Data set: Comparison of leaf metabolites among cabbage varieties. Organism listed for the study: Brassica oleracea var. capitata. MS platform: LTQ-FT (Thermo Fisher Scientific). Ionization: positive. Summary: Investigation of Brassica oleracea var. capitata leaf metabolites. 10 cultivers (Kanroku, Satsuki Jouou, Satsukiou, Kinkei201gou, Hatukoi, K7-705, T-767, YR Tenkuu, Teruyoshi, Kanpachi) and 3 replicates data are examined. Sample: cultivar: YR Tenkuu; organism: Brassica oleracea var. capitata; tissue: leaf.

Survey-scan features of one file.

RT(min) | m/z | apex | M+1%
4.55 | 306.980 | 5.3e3 | -
4.55 | 1217.606 | 3.2e3 | -
4.57 | 236.184 | 2.3e4 | -
4.63 | 267.952 | 1.6e4 | -
4.70 | 984.312 | 3.0e3 | -
4.73 | 236.182 | 6.4e3 | -
4.73 | 376.046 | 2.4e3 | -
4.73 | 1122.551 | 2.1e3 | -
4.73 | 609.348 | 1.4e3 | -
4.73 | 1361.371 | 1.1e3 | -
4.76 | 236.184 | 2.8e4 | -
4.76 | 309.986 | 2.8e3 | -
4.76 | 1217.643 | 2.0e3 | -
4.76 | 1139.696 | 2.0e3 | -
4.79 | 1123.794 | 3.4e3 | -
4.79 | 381.035 | 3.4e3 | -
4.79 | 1127.049 | 1.7e3 | -
4.81 | 310.008 | 1.7e3 | -
4.84 | 1127.689 | 2.2e3 | -
4.92 | 1279.556 | 2.9e3 | -
4.92 | 1139.566 | 1.6e3 | -
4.95 | 1125.761 | 2.9e3 | -
4.95 | 1126.605 | 1.8e3 | -
4.98 | 1337.874 | 3.4e3 | -
4.98 | 611.275 | 2.7e3 | -
5.04 | 311.002 | 4.1e4 | -
5.04 | 235.183 | 2.2e4 | -
5.04 | 307.989 | 8.3e3 | -
5.04 | 541.282 | 3.4e3 | -
5.04 | 1114.521 | 3.0e3 | -
5.07 | 265.954 | 3.2e4 | -
5.07 | 380.032 | 1.7e4 | -
5.07 | 1080.557 | 8.2e3 | -
5.07 | 1419.195 | 4.4e3 | -
5.07 | 1103.641 | 3.3e3 | -
5.11 | 822.395 | 2.9e3 | -
5.11 | 1123.795 | 2.4e3 | -
5.14 | 267.951 | 3.8e4 | -
5.14 | 540.946 | 1.7e4 | -
5.14 | 1217.461 | 7.6e3 | -
5.14 | 611.263 | 7.1e3 | -
5.14 | 642.274 | 5.8e3 | -
5.14 | 310.007 | 3.4e3 | -
5.14 | 1107.706 | 3.2e3 | -
5.14 | 376.046 | 3.1e3 | -
5.14 | 1361.661 | 3.0e3 | -
5.14 | 818.335 | 2.4e3 | -
5.14 | 609.332 | 2.0e3 | -
5.19 | 236.184 | 2.2e4 | -
5.28 | 609.238 | 4.0e4 | 23
5.28 | 540.613 | 3.8e4 | -
5.28 | 235.183 | 3.2e4 | -
5.28 | 1360.766 | 2.5e4 | 159
5.28 | 380.032 | 2.2e4 | -
5.28 | 834.911 | 1.7e4 | -
5.28 | 641.271 | 1.6e4 | -
5.28 | 379.039 | 1.3e4 | 23
5.28 | 309.986 | 9.9e3 | -
5.28 | 269.948 | 9.9e3 | -
5.28 | 626.280 | 9.6e3 | -
5.28 | 1080.890 | 9.1e3 | -
5.28 | 1120.731 | 8.5e3 | -
5.28 | 811.878 | 7.8e3 | -
5.28 | 835.413 | 7.3e3 | -
5.28 | 378.041 | 6.6e3 | -
5.28 | 308.978 | 6.2e3 | -
5.28 | 1217.476 | 4.1e3 | -
5.28 | 1080.224 | 3.9e3 | -
5.28 | 1361.160 | 2.7e3 | -
5.28 | 1123.506 | 2.7e3 | -
5.28 | 1123.052 | 2.2e3 | -
5.30 | 1217.606 | 3.2e3 | -
5.38 | 1337.877 | 3.9e3 | -
5.38 | 269.947 | 2.8e3 | -
5.44 | 236.182 | 7.3e3 | -
5.46 | 310.994 | 4.0e3 | -
5.52 | 378.029 | 6.9e3 | -
5.56 | 380.032 | 2.2e4 | -
5.56 | 307.988 | 1.3e4 | -
5.56 | 1123.533 | 6.8e3 | -
5.56 | 611.301 | 5.4e3 | -
5.56 | 1218.520 | 4.9e3 | -
5.56 | 818.369 | 3.3e3 | 130
5.59 | 625.277 | 3.3e4 | 36
5.59 | 1360.766 | 2.9e4 | 203
5.59 | 1114.556 | 2.0e4 | 149
5.59 | 834.410 | 1.9e4 | -
5.59 | 1101.632 | 1.8e4 | 61
5.59 | 641.272 | 1.7e4 | -
5.59 | 579.271 | 1.4e4 | -
5.59 | 1104.711 | 1.2e4 | -
5.59 | 570.326 | 1.1e4 | -
5.59 | 829.391 | 1.1e4 | -
5.59 | 818.899 | 1.0e4 | -
5.59 | 1101.772 | 8.9e3 | 81
5.59 | 311.988 | 8.9e3 | -
5.59 | 269.948 | 8.8e3 | -
5.59 | 657.267 | 8.8e3 | -
5.59 | 1125.545 | 7.0e3 | 116
5.59 | 1080.224 | 6.7e3 | 108
